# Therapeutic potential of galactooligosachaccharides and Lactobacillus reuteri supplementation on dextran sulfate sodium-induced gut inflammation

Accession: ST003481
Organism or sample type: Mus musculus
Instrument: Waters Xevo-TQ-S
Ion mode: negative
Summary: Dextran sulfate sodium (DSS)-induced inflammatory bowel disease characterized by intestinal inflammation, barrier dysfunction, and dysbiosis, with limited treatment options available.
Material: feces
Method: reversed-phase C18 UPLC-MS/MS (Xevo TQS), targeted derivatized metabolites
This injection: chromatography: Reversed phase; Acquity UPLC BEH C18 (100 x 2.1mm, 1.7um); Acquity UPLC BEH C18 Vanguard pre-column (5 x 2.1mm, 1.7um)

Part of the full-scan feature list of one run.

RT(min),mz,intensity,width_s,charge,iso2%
9.57,530.100,6.2e4,3,-,-
9.58,524.001,7.6e3,3,-,-
9.65,292.150,7.2e3,2,-,-
9.65,524.001,8.0e4,3,-,-
9.67,526.100,9.4e4,4,-,-
9.71,540.100,5.0e4,4,-,-
9.77,292.150,6.7e3,2,-,-
9.85,526.100,1.6e5,3,-,-
9.89,593.201,6.1e3,2,-,-
9.93,292.150,1.8e4,1,-,-
9.95,540.100,1.2e5,3,-,-
9.99,524.001,1.2e5,2,-,-
10.01,526.100,7.2e5,3,-,-
10.01,530.100,7.0e5,3,-,-
10.03,292.150,1.0e4,2,-,-
10.10,606.230,8.7e5,3,-,-
10.10,292.150,3.1e4,2,-,-
10.11,540.100,2.5e5,5,-,-
10.14,526.100,1.1e6,3,-,-
10.22,524.001,5.7e4,3,-,-
10.22,606.230,5.3e4,3,-,-
10.23,530.100,3.7e4,2,-,-
10.26,292.150,9.6e3,3,-,-
10.31,526.100,1.3e5,5,-,-
10.32,530.100,6.9e3,2,-,-
10.32,524.001,2.4e5,3,-,-
10.44,530.100,3.4e3,2,-,-
